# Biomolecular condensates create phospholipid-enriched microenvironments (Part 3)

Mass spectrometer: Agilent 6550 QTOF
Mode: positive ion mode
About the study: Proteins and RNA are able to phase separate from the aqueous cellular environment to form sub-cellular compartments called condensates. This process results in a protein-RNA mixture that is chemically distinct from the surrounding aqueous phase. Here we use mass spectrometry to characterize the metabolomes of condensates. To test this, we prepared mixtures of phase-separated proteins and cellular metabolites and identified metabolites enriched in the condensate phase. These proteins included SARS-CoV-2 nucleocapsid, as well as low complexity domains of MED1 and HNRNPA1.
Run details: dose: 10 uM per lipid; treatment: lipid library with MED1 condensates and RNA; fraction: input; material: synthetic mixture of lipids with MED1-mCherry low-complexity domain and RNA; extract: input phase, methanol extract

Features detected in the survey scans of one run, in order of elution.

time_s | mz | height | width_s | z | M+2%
258 | 219.138 | 2.0e4 | 58 | - | -
258 | 241.216 | 1.9e4 | 25 | - | -
260 | 932.196 | 2.2e4 | 124 | - | -
262 | 527.404 | 2.3e4 | 21 | - | -
267 | 1037.775 | 3.0e4 | 26 | - | -
268 | 349.183 | 1.9e4 | 7 | - | -
282 | 1008.740 | 2.2e4 | 14 | - | -
282 | 331.054 | 2.1e4 | 72 | - | -
282 | 241.216 | 2.1e4 | 35 | - | -
285 | 307.202 | 2.1e4 | 20 | - | -
286 | 354.286 | 2.3e4 | 160 | - | -
286 | 121.051 | 1.9e4 | 18 | - | -
289 | 190.090 | 2.7e4 | 137 | - | -
290 | 213.185 | 1.8e4 | 12 | - | -
296 | 307.202 | 1.8e4 | 9 | - | -
297 | 354.230 | 1.9e4 | 14 | - | -
305 | 966.694 | 1.8e4 | 8 | - | -
308 | 641.109 | 2.0e4 | 37 | - | -
320 | 1052.766 | 2.5e4 | 14 | - | -
321 | 535.402 | 1.9e4 | 7 | - | -
348 | 1096.792 | 2.8e4 | 10 | - | -
370 | 236.166 | 2.2e4 | 160 | - | -
373 | 1140.819 | 2.3e4 | 5 | - | -
379 | 321.129 | 2.1e4 | 6 | - | -
395 | 236.165 | 2.1e4 | 19 | - | -
396 | 292.191 | 2.1e4 | 8 | - | -
403 | 1256.902 | 3.0e4 | 10 | 1 | -
404 | 302.139 | 2.6e4 | 8 | - | -
428 | 173.092 | 2.1e4 | 16 | - | -
429 | 609.145 | 2.5e4 | 11 | - | -
429 | 233.114 | 2.4e4 | 22 | - | -
429 | 901.238 | 2.4e4 | 12 | - | -
430 | 351.152 | 2.8e4 | 82 | - | -
434 | 134.081 | 3.1e4 | 8 | - | -
439 | 331.260 | 2.3e4 | 4 | - | -
439 | 102.127 | 2.1e4 | 21 | - | -
457 | 170.118 | 1.7e4 | 106 | - | -
461 | 143.118 | 1.6e4 | 26 | - | -
464 | 427.389 | 2.6e4 | 9 | - | -
468 | 295.209 | 2.1e4 | 17 | - | -
